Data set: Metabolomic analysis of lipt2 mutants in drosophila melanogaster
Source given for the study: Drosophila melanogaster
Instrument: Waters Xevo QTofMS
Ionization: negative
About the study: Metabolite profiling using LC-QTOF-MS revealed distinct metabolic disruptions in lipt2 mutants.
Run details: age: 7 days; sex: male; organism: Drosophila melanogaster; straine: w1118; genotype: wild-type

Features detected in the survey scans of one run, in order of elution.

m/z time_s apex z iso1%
289.031 194 1.6e2 - -
217.006 195 4.3e1 - -
259.021 196 3.5e2 - -
332.954 196 3.5e1 - -
445.052 199 3.6e1 1 17
193.034 199 5.2e1 1 18
171.003 200 4.3e3 1 5
343.018 200 1.7e3 1 9
78.959 200 2.6e2 - -
171.233 200 2.5e2 - -
515.032 200 2.3e2 - -
134.894 200 9.9e1 1 18
552.991 200 8.5e1 1 14
268.983 200 5.8e1 - -
380.974 201 1.3e2 - -
725.012 201 6.5e1 - -
200.096 207 5.6e1 - -
108.903 207 4.2e1 - -
72.944 208 8.4e1 - -
110.899 208 3.9e1 - -
202.095 208 3.4e1 - -
70.947 209 9.7e1 - -
193.033 210 1.9e2 1 6
103.003 210 4.4e1 - -
187.040 213 2.2e2 - -
89.024 214 1.4e3 1 5
217.008 214 8.7e1 - -
197.812 214 4.8e1 - -
179.053 222 9.9e1 - -
267.073 223 1.5e2 1 15
217.002 236 6.3e1 - -
164.069 241 6.9e1 - -
217.049 241 4.1e1 - -
174.097 241 4.0e2 - -
134.894 245 4.9e1 - -
217.004 252 8.1e1 - -
72.944 252 6.2e1 - -
128.034 253 1.5e2 - -
142.972 253 6.7e1 - -
200.097 254 4.1e1 - -
70.947 258 7.4e1 - -
108.902 258 3.8e1 - -
108.903 260 3.7e1 - -
217.007 270 7.3e1 - -
217.002 276 7.6e1 - -
132.945 278 3.4e1 - -
134.893 283 3.7e1 1 16
306.076 283 6.6e1 - -
87.008 291 2.9e2 1 7
158.989 296 3.8e1 - -
217.001 302 7.3e1 - -
142.973 302 7.3e1 - -
147.064 309 1.5e3 1 8
323.029 321 1.7e2 1 12
302.067 324 1.6e2 - -
312.096 324 5.2e1 - -
326.109 325 1.2e2 1 19
266.090 325 7.1e1 - -
304.060 325 6.1e1 - -
134.046 325 5.0e1 - -
134.893 327 4.4e1 - -
217.004 330 7.8e1 - -
142.974 333 1.0e2 - -
127.000 336 6.0e1 - -
190.017 339 3.2e1 - -
158.992 343 3.5e1 - -
203.081 346 4.7e1 - -
119.026 346 4.2e1 - -
73.029 348 2.5e2 - -
117.017 348 1.8e3 1 6
99.008 348 5.7e1 - -
119.031 349 3.8e1 - -
217.002 355 7.5e1 - -
347.039 358 1.3e2 - -
132.946 366 3.3e1 - -
190.014 367 4.4e1 - -
70.946 369 4.1e1 - -
217.002 372 7.4e1 - -
130.942 372 3.4e1 - -
190.019 380 4.0e1 - -
540.049 381 1.2e2 - -
112.039 381 7.5e1 - -
736.033 381 4.4e1 - -
576.033 381 3.6e1 - -
700.066 381 3.2e1 - -
663.103 381 8.9e1 - -
698.072 382 5.5e1 - -
190.016 383 4.2e1 - -
117.018 388 4.3e1 - -
133.011 393 2.4e3 1 5
115.002 393 4.6e2 1 5
133.216 393 5.4e1 - -
195.809 393 4.1e1 - -
197.808 394 6.0e1 - -
192.064 398 1.3e2 - -
194.078 398 9.2e1 - -
230.057 398 5.9e1 - -
194.080 399 1.1e2 - -
230.054 399 6.6e1 - -
158.989 403 3.6e1 - -
